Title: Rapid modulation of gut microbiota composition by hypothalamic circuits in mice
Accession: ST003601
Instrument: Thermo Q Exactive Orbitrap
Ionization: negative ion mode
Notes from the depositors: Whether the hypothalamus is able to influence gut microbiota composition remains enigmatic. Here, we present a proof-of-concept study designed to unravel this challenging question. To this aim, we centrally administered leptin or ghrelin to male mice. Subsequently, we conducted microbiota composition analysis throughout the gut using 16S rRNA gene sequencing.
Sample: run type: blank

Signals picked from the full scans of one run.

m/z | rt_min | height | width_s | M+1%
149.9988 | 27.21 | 4.3e4 | 32 | -
134.0506 | 27.21 | 3.6e4 | 26 | -
327.2334 | 27.21 | 3.0e4 | 26 | -
182.9977 | 27.27 | 2.0e5 | 116 | -
417.8727 | 27.27 | 1.2e5 | 109 | -
187.8711 | 27.27 | 8.4e4 | 51 | -
459.8572 | 27.27 | 6.2e4 | 128 | -
181.9482 | 27.27 | 6.0e4 | 237 | -
183.0050 | 27.27 | 6.0e4 | 26 | -
432.8384 | 27.27 | 4.5e4 | 125 | -
293.8228 | 27.27 | 3.5e4 | 122 | -
188.8586 | 27.27 | 3.3e4 | 74 | -
178.9783 | 27.27 | 3.0e4 | 19 | -
166.8341 | 27.32 | 1.8e5 | 267 | -
374.8800 | 27.32 | 1.5e5 | 151 | -
165.8377 | 27.32 | 5.2e4 | 228 | -
194.1042 | 27.32 | 4.8e4 | 189 | -
265.8769 | 27.32 | 4.7e4 | 55 | -
92.0351 | 27.32 | 4.0e4 | 55 | -
130.9935 | 27.37 | 5.3e4 | 80 | -
139.8738 | 27.37 | 4.7e4 | 112 | -
183.0570 | 27.37 | 4.2e4 | 29 | -
237.9507 | 27.37 | 4.2e4 | 32 | -
84.9437 | 27.37 | 4.2e4 | 151 | -
146.9733 | 27.43 | 1.0e5 | 80 | -
311.2224 | 27.48 | 2.6e4 | 32 | -
315.8333 | 27.53 | 1.6e5 | 22 | -
265.8505 | 27.53 | 1.0e5 | 13 | -
219.8459 | 27.53 | 9.5e4 | 42 | -
267.8475 | 27.53 | 7.5e4 | 29 | -
221.8427 | 27.53 | 6.9e4 | 48 | -
253.8267 | 27.53 | 6.4e4 | 103 | -
224.8276 | 27.53 | 6.2e4 | 32 | -
322.8388 | 27.53 | 6.2e4 | 67 | -
100.9345 | 27.53 | 3.7e4 | 19 | -
222.8303 | 27.64 | 6.4e4 | 135 | -
236.9536 | 27.64 | 5.6e4 | 103 | -
307.8731 | 27.64 | 5.2e4 | 157 | -
193.8547 | 27.64 | 4.8e4 | 151 | -
226.0652 | 27.64 | 3.0e4 | 35 | -
255.9219 | 27.64 | 2.9e4 | 19 | -
182.9806 | 27.69 | 1.8e5 | 32 | -
450.2856 | 27.69 | 4.0e4 | 138 | -
157.9718 | 27.69 | 3.9e4 | 64 | -
159.0786 | 27.69 | 3.8e4 | 45 | -
173.0576 | 27.69 | 2.9e4 | 22 | -
191.9295 | 27.69 | 2.8e4 | 26 | -
73.9708 | 27.69 | 2.7e4 | 22 | -
62.0013 | 27.69 | 2.7e4 | 77 | -
209.9347 | 27.69 | 2.3e4 | 19 | -
183.0553 | 27.75 | 4.6e4 | 138 | -
295.8201 | 27.75 | 3.6e4 | 135 | -
407.8161 | 27.75 | 2.7e4 | 16 | -
102.0206 | 27.80 | 2.1e5 | 16 | -
130.0522 | 27.80 | 1.1e5 | 106 | -
144.0314 | 27.80 | 6.5e4 | 61 | -
144.0678 | 27.80 | 6.3e4 | 71 | -
136.9111 | 27.80 | 6.2e4 | 77 | -
207.8374 | 27.80 | 5.4e4 | 83 | -
205.8403 | 27.80 | 5.3e4 | 135 | -
502.8496 | 27.80 | 5.1e4 | 93 | -
130.0885 | 27.80 | 5.0e4 | 48 | -
156.0676 | 27.80 | 4.9e4 | 71 | -
182.9228 | 27.80 | 3.8e4 | 35 | -
229.0877 | 27.80 | 3.6e4 | 16 | -
141.0317 | 27.80 | 2.4e4 | 13 | -
401.8987 | 27.85 | 1.8e5 | 196 | -
332.8951 | 27.85 | 1.8e5 | 180 | -
170.8717 | 27.85 | 1.2e5 | 87 | -
390.8538 | 27.85 | 8.0e4 | 119 | -
136.0357 | 27.85 | 5.4e4 | 48 | -
250.9201 | 27.85 | 3.7e4 | 55 | -
173.0830 | 27.85 | 3.6e4 | 58 | -
148.0450 | 27.85 | 3.6e4 | 80 | -
403.3070 | 27.85 | 3.5e4 | 67 | -
146.0293 | 27.85 | 2.9e4 | 77 | -
264.8801 | 27.91 | 9.7e4 | 199 | -
210.9322 | 27.91 | 7.8e4 | 148 | -
220.9272 | 27.91 | 6.4e4 | 71 | -
213.9114 | 27.91 | 4.4e4 | 132 | -
136.0163 | 27.91 | 3.5e4 | 23 | -
160.9165 | 27.91 | 3.2e4 | 29 | -
162.9137 | 27.91 | 2.6e4 | 26 | -
181.9006 | 27.96 | 4.7e4 | 203 | -
175.9820 | 27.96 | 3.3e4 | 67 | -
217.9921 | 27.96 | 2.7e4 | 32 | -
288.9142 | 27.96 | 2.6e4 | 32 | -
249.9219 | 28.02 | 1.1e5 | 103 | -
232.9320 | 28.02 | 8.3e4 | 144 | -
320.8420 | 28.02 | 6.8e4 | 170 | -
365.8321 | 28.02 | 4.9e4 | 176 | -
262.8829 | 28.07 | 1.6e5 | 154 | -
164.0478 | 28.07 | 4.0e4 | 22 | -
289.0675 | 28.07 | 3.8e4 | 106 | -
233.9483 | 28.07 | 3.8e4 | 26 | -
433.8462 | 28.07 | 3.8e4 | 54 | -
179.0574 | 28.07 | 3.4e4 | 83 | -
188.9501 | 28.07 | 3.4e4 | 26 | -
255.0097 | 28.07 | 2.9e4 | 64 | -
177.9140 | 28.07 | 2.8e4 | 23 | -
61.9863 | 28.12 | 8.0e4 | 32 | -
363.8347 | 28.12 | 7.7e4 | 103 | -
159.8463 | 28.12 | 6.9e4 | 138 | -
262.9373 | 28.12 | 4.3e4 | 132 | -
254.0149 | 28.12 | 3.0e4 | 22 | -
266.9146 | 28.12 | 2.4e4 | 51 | -
183.0051 | 28.18 | 9.2e4 | 26 | -
349.8579 | 28.18 | 6.5e4 | 128 | -
256.8220 | 28.18 | 6.3e4 | 83 | -
183.0566 | 28.18 | 4.9e4 | 19 | -
336.8158 | 28.18 | 3.9e4 | 154 | -
115.0414 | 28.18 | 3.7e4 | 45 | -
117.9299 | 28.18 | 3.6e4 | 51 | -
193.0364 | 28.18 | 3.0e4 | 48 | -
244.9854 | 28.18 | 2.9e4 | 42 | -
112.9910 | 28.23 | 5.9e4 | 29 | -
119.9500 | 28.23 | 5.2e4 | 51 | -
258.9429 | 28.23 | 4.4e4 | 71 | -
130.9936 | 28.23 | 3.8e4 | 26 | -
226.0654 | 28.23 | 3.0e4 | 39 | -
158.0105 | 28.23 | 2.8e4 | 26 | -
177.0421 | 28.23 | 2.5e4 | 29 | -
291.8990 | 28.28 | 9.9e4 | 119 | -
258.8188 | 28.28 | 6.9e4 | 160 | -
278.8571 | 28.28 | 6.3e4 | 177 | -
172.9422 | 28.28 | 4.6e4 | 45 | -
348.8690 | 28.28 | 3.5e4 | 109 | -
143.0724 | 28.28 | 3.0e4 | 74 | -
110.0261 | 28.34 | 3.6e4 | 26 | -
237.8614 | 28.39 | 6.7e4 | 93 | -
94.0122 | 28.39 | 3.6e4 | 87 | -
146.9194 | 28.39 | 2.7e4 | 100 | -
311.2225 | 28.39 | 2.0e4 | 29 | -
208.9350 | 28.44 | 1.9e5 | 196 | -
183.0052 | 28.44 | 8.2e4 | 22 | -
182.9758 | 28.44 | 5.5e4 | 58 | -
61.9752 | 28.44 | 2.6e4 | 277 | -
305.8761 | 28.50 | 1.3e5 | 138 | -
187.9425 | 28.50 | 8.5e4 | 193 | -
91.0223 | 28.50 | 5.1e4 | 45 | -
132.0314 | 28.50 | 4.3e4 | 83 | -
238.8933 | 28.50 | 3.2e4 | 58 | -
175.0259 | 28.55 | 8.0e4 | 161 | -
279.2329 | 28.60 | 6.3e4 | 250 | -
90.9895 | 28.60 | 5.3e4 | 67 | -
453.2857 | 28.60 | 4.6e4 | 106 | -
254.0153 | 28.60 | 4.2e4 | 48 | -
144.9787 | 28.60 | 2.3e4 | 38 | -
71.0139 | 28.66 | 2.1e5 | 128 | -
229.0060 | 28.66 | 1.9e5 | 206 | -
146.9735 | 28.66 | 1.0e5 | 35 | -
502.8501 | 28.66 | 4.4e4 | 38 | -
236.9536 | 28.66 | 3.0e4 | 16 | -
182.9709 | 28.71 | 3.8e4 | 45 | -
160.9165 | 28.71 | 3.5e4 | 22 | -
263.8912 | 28.71 | 2.6e4 | 13 | -
146.9611 | 28.76 | 1.1e5 | 119 | -
195.0520 | 28.76 | 3.7e4 | 180 | -
299.9309 | 28.82 | 3.4e4 | 22 | -
207.8376 | 28.82 | 3.0e4 | 67 | -
182.9599 | 28.82 | 2.5e4 | 48 | -
84.9437 | 28.87 | 4.5e4 | 113 | -
309.1740 | 28.87 | 4.4e4 | 35 | -
130.0885 | 28.87 | 2.9e4 | 77 | -
144.0466 | 28.87 | 2.7e4 | 29 | -
332.9160 | 28.87 | 2.4e4 | 26 | -
246.9272 | 28.92 | 5.2e4 | 151 | -
177.9139 | 28.92 | 3.9e4 | 45 | -
201.8025 | 28.92 | 3.6e4 | 112 | -
91.0232 | 28.92 | 3.6e4 | 45 | -
104.0363 | 28.92 | 2.9e4 | 32 | -
224.0414 | 28.92 | 2.6e4 | 32 | -
63.9926 | 28.98 | 1.1e5 | 183 | -
204.9326 | 28.98 | 5.3e4 | 157 | -
229.9375 | 28.98 | 4.4e4 | 196 | -
182.8977 | 28.98 | 4.1e4 | 29 | -
228.9025 | 28.98 | 3.6e4 | 151 | -
213.9114 | 28.98 | 3.5e4 | 65 | -
127.9405 | 28.98 | 2.9e4 | 39 | -
247.9886 | 28.98 | 2.5e4 | 29 | -
98.0257 | 28.98 | 2.5e4 | 39 | -
173.0474 | 28.98 | 2.3e4 | 16 | -
148.0450 | 28.98 | 2.0e4 | 23 | -
216.8814 | 29.03 | 1.2e5 | 58 | -
73.0296 | 29.03 | 4.1e4 | 65 | -
185.0573 | 29.03 | 3.1e4 | 74 | -
210.8432 | 29.03 | 2.1e4 | 35 | -
137.0005 | 29.08 | 4.2e4 | 87 | -
171.0788 | 29.08 | 3.1e4 | 55 | -
266.9150 | 29.08 | 2.3e4 | 39 | -
112.9824 | 29.14 | 4.1e4 | 13 | -
148.9812 | 29.14 | 1.6e4 | 42 | -
193.0364 | 29.19 | 4.0e4 | 45 | -
201.9842 | 29.19 | 3.5e4 | 77 | -
279.9606 | 29.19 | 2.9e4 | 58 | -
169.0881 | 29.19 | 2.8e4 | 42 | -
172.0988 | 29.19 | 2.2e4 | 26 | -
147.0150 | 29.19 | 2.1e4 | 77 | -
90.9817 | 29.24 | 2.0e5 | 19 | -
375.2755 | 29.24 | 3.7e4 | 39 | -
155.0474 | 29.24 | 3.4e4 | 93 | -
263.8910 | 29.30 | 4.0e4 | 39 | -
316.9109 | 29.30 | 3.3e4 | 52 | -
160.0414 | 29.30 | 1.9e4 | 19 | -
92.0107 | 29.35 | 4.7e4 | 19 | -
156.0676 | 29.35 | 3.0e4 | 197 | -
91.0155 | 29.41 | 6.5e4 | 132 | -
144.0314 | 29.41 | 3.1e4 | 164 | -
229.0164 | 29.41 | 2.9e4 | 32 | -
157.8728 | 29.41 | 2.1e4 | 26 | -
168.9821 | 29.46 | 6.4e4 | 32 | -
112.9827 | 29.46 | 4.5e4 | 26 | -
247.9885 | 29.46 | 3.0e4 | 19 | -
161.9147 | 29.46 | 3.0e4 | 90 | -
134.9770 | 29.46 | 2.7e4 | 32 | -
183.0052 | 29.51 | 1.3e5 | 58 | -
146.0293 | 29.51 | 3.3e4 | 155 | -
135.9899 | 29.51 | 2.6e4 | 22 | -
376.8765 | 29.51 | 1.8e4 | 29 | -
146.9740 | 29.56 | 8.8e4 | 32 | -
256.8218 | 29.56 | 3.6e4 | 13 | -
124.9562 | 29.56 | 3.2e4 | 39 | -
127.0526 | 29.56 | 2.9e4 | 45 | -
213.9380 | 29.56 | 1.9e4 | 29 | -
255.0096 | 29.62 | 3.3e4 | 48 | -
117.9300 | 29.62 | 2.6e4 | 65 | -
119.0362 | 29.62 | 2.6e4 | 90 | -
295.2278 | 29.62 | 2.3e4 | 32 | -
182.9606 | 29.62 | 2.2e4 | 29 | -
81.9786 | 29.62 | 2.1e4 | 13 | -
149.0254 | 29.62 | 1.8e4 | 29 | -
84.9912 | 29.67 | 4.8e4 | 177 | -
182.9736 | 29.67 | 4.6e4 | 26 | -
167.0473 | 29.67 | 3.3e4 | 42 | -
780.1706 | 29.67 | 2.4e4 | 23 | -
120.0216 | 29.67 | 2.4e4 | 35 | -
84.0288 | 29.67 | 2.3e4 | 33 | -
132.0315 | 29.73 | 3.6e4 | 61 | -
113.0257 | 29.73 | 3.3e4 | 126 | -
154.9293 | 29.73 | 2.9e4 | 33 | -
339.9275 | 29.73 | 2.5e4 | 29 | -
168.0313 | 29.73 | 1.8e4 | 39 | -
132.9891 | 29.78 | 2.0e4 | 65 | -
229.0866 | 29.83 | 4.5e4 | 197 | -
119.9502 | 29.83 | 3.7e4 | 26 | -
193.0365 | 29.83 | 3.4e4 | 103 | -
208.8456 | 29.83 | 3.1e4 | 49 | -
137.0116 | 29.83 | 2.8e4 | 29 | -
146.9479 | 29.83 | 2.6e4 | 45 | -
467.3006 | 29.83 | 2.6e4 | 26 | -
183.0099 | 29.83 | 2.3e4 | 39 | -
160.0626 | 29.83 | 1.9e4 | 29 | -
229.0131 | 29.89 | 4.6e4 | 39 | -
91.9907 | 29.89 | 4.5e4 | 58 | -
253.8349 | 29.94 | 3.8e4 | 65 | -
193.0876 | 29.94 | 2.6e4 | 58 | -
194.9897 | 29.94 | 2.5e4 | 135 | -
140.0114 | 30.00 | 6.7e4 | 90 | -
146.9610 | 30.00 | 6.0e4 | 71 | -
137.0003 | 30.00 | 3.6e4 | 32 | -
104.0363 | 30.00 | 3.4e4 | 29 | -
121.9526 | 30.00 | 3.3e4 | 210 | -
94.0122 | 30.00 | 2.9e4 | 39 | -
177.0424 | 30.00 | 2.5e4 | 55 | -
155.0109 | 30.00 | 2.3e4 | 45 | -
183.0116 | 30.00 | 2.2e4 | 29 | -
122.0373 | 30.00 | 1.8e4 | 45 | -
329.9228 | 30.05 | 2.4e4 | 29 | -
160.0161 | 30.05 | 2.1e4 | 26 | -
350.1260 | 30.10 | 3.2e4 | 84 | -
122.9771 | 30.10 | 2.4e4 | 26 | -
150.0018 | 30.16 | 3.9e4 | 45 | -
514.2835 | 30.16 | 3.5e4 | 61 | -
215.0330 | 30.16 | 3.2e4 | 52 | -
171.8325 | 30.16 | 2.3e4 | 36 | -
247.9888 | 30.21 | 2.5e4 | 29 | -
148.0164 | 30.21 | 2.0e4 | 39 | -
112.9914 | 30.27 | 7.2e4 | 23 | -
124.0086 | 30.27 | 4.2e4 | 87 | -
144.0466 | 30.27 | 3.4e4 | 81 | -
91.0185 | 30.27 | 3.3e4 | 58 | -
191.0205 | 30.27 | 2.6e4 | 26 | -
198.9351 | 30.27 | 2.2e4 | 100 | -
132.0216 | 30.27 | 2.1e4 | 42 | -
298.1561 | 30.27 | 1.9e4 | 29 | -
143.0360 | 30.27 | 1.9e4 | 26 | -
121.0420 | 30.37 | 2.9e4 | 197 | -
68.0142 | 30.37 | 2.3e4 | 68 | -
137.0001 | 30.43 | 5.0e4 | 29 | -
375.2757 | 30.43 | 2.5e4 | 32 | -
62.9854 | 30.48 | 6.9e4 | 32 | -
185.0937 | 30.48 | 2.0e4 | 52 | -
229.0131 | 30.54 | 4.9e4 | 23 | -
112.8973 | 30.54 | 4.1e4 | 52 | -
117.9300 | 30.54 | 2.4e4 | 26 | -
62.9925 | 30.54 | 2.4e4 | 87 | -
121.0169 | 30.54 | 1.3e4 | 29 | -
229.0062 | 30.59 | 2.1e5 | 91 | -
210.8432 | 30.59 | 3.3e4 | 71 | -
61.9907 | 30.59 | 2.9e4 | 65 | -
123.0627 | 30.59 | 2.4e4 | 68 | -
182.9729 | 30.64 | 5.6e4 | 19 | -
129.9375 | 30.64 | 3.2e4 | 123 | -
266.1509 | 30.64 | 3.1e4 | 61 | -
350.1258 | 30.64 | 2.9e4 | 19 | -
143.0725 | 30.64 | 2.7e4 | 35 | -
195.9770 | 30.64 | 2.6e4 | 90 | -
222.9030 | 30.64 | 2.6e4 | 84 | -
154.9199 | 30.64 | 2.5e4 | 42 | -
101.0255 | 30.64 | 2.5e4 | 87 | -
97.0052 | 30.64 | 2.1e4 | 29 | -
208.8455 | 30.64 | 2.1e4 | 26 | -
164.0120 | 30.64 | 2.1e4 | 42 | -
146.0219 | 30.64 | 1.4e4 | 29 | -
112.9826 | 30.70 | 4.8e4 | 16 | -
149.9893 | 30.70 | 4.6e4 | 58 | -
253.8350 | 30.70 | 3.4e4 | 126 | -
267.0208 | 30.70 | 2.5e4 | 32 | -
169.0153 | 30.70 | 2.0e4 | 32 | -
201.1252 | 30.70 | 1.8e4 | 23 | -
137.0003 | 30.75 | 5.3e4 | 19 | -
173.0472 | 30.75 | 4.0e4 | 187 | -
124.0417 | 30.75 | 2.5e4 | 23 | -
128.9955 | 30.75 | 2.1e4 | 19 | -
172.0989 | 30.75 | 1.9e4 | 19 | -
183.0052 | 30.80 | 1.4e5 | 68 | -
120.9291 | 30.80 | 3.1e4 | 48 | -
347.8610 | 30.80 | 2.7e4 | 35 | -
311.7940 | 30.80 | 2.4e4 | 39 | -
150.0020 | 30.86 | 3.9e4 | 90 | -
213.0002 | 30.86 | 2.5e4 | 45 | -
94.0166 | 30.86 | 2.2e4 | 32 | -
175.0619 | 30.86 | 1.9e4 | 23 | -
177.0314 | 30.86 | 1.7e4 | 55 | -
90.9902 | 30.91 | 3.6e4 | 77 | -
353.2003 | 30.91 | 2.9e4 | 61 | -
137.0003 | 30.96 | 6.2e4 | 19 | -
215.0334 | 30.96 | 2.3e4 | 35 | -
145.0164 | 30.96 | 2.2e4 | 74 | -
112.9553 | 30.96 | 2.1e4 | 35 | -
132.9855 | 30.96 | 2.1e4 | 78 | -
247.9889 | 30.96 | 2.1e4 | 26 | -
133.9931 | 30.96 | 1.9e4 | 45 | -
112.9805 | 30.96 | 1.7e4 | 16 | -
90.9832 | 31.02 | 8.6e4 | 29 | -
191.1083 | 31.02 | 3.1e4 | 171 | -
91.0233 | 31.02 | 2.4e4 | 52 | -
160.0626 | 31.02 | 2.2e4 | 55 | -
142.0158 | 31.02 | 2.0e4 | 39 | -
295.8200 | 31.02 | 2.0e4 | 29 | -
228.9034 | 31.07 | 3.4e4 | 113 | -
161.9146 | 31.07 | 2.0e4 | 93 | -
348.8690 | 31.07 | 2.0e4 | 29 | -
213.9114 | 31.13 | 3.8e4 | 97 | -
134.9771 | 31.13 | 3.2e4 | 87 | -
119.0362 | 31.13 | 2.6e4 | 55 | -
168.0314 | 31.13 | 2.3e4 | 39 | -
156.0320 | 31.13 | 2.1e4 | 23 | -
72.9433 | 31.18 | 1.2e5 | 110 | -
229.9375 | 31.18 | 2.9e4 | 16 | -
197.0439 | 31.18 | 2.8e4 | 48 | -
382.1307 | 31.18 | 2.2e4 | 71 | -
164.0001 | 31.18 | 2.2e4 | 29 | -
90.0103 | 31.18 | 2.1e4 | 23 | -
166.0553 | 31.18 | 2.1e4 | 26 | -
171.0787 | 31.18 | 2.1e4 | 42 | -
61.9755 | 31.18 | 1.6e4 | 48 | -
90.9805 | 31.23 | 1.1e5 | 23 | -
228.9793 | 31.23 | 8.0e4 | 97 | -
90.9938 | 31.23 | 5.2e4 | 19 | -
176.8440 | 31.23 | 2.7e4 | 35 | -
183.0184 | 31.23 | 2.3e4 | 35 | -
152.0112 | 31.23 | 2.3e4 | 52 | -
132.0215 | 31.23 | 1.9e4 | 23 | -
183.0571 | 31.29 | 5.4e4 | 32 | -
84.0207 | 31.29 | 3.1e4 | 116 | -
216.8808 | 31.29 | 3.0e4 | 110 | -
329.9228 | 31.29 | 2.6e4 | 94 | -
423.2755 | 31.29 | 2.6e4 | 32 | -
117.0571 | 31.29 | 2.3e4 | 61 | -
164.9448 | 31.29 | 2.0e4 | 23 | -
337.2057 | 31.29 | 2.0e4 | 55 | -
182.9246 | 31.34 | 6.1e4 | 97 | -
200.0322 | 31.34 | 3.2e4 | 158 | -
183.0109 | 31.34 | 3.1e4 | 61 | -
167.0110 | 31.34 | 2.5e4 | 39 | -
147.0211 | 31.34 | 2.2e4 | 39 | -
183.0052 | 31.39 | 1.3e5 | 32 | -
146.9611 | 31.39 | 6.3e4 | 61 | -
112.9827 | 31.39 | 6.2e4 | 23 | -
140.0114 | 31.39 | 6.0e4 | 55 | -
68.0142 | 31.39 | 3.8e4 | 77 | -
167.0473 | 31.39 | 3.3e4 | 77 | -
211.0365 | 31.39 | 2.9e4 | 42 | -
336.8159 | 31.39 | 2.6e4 | 64 | -
450.2862 | 31.39 | 2.6e4 | 29 | -
149.9893 | 31.45 | 4.5e4 | 35 | -
193.9796 | 31.45 | 3.8e4 | 26 | -
169.0153 | 31.45 | 3.3e4 | 19 | -
119.0264 | 31.45 | 2.8e4 | 119 | -
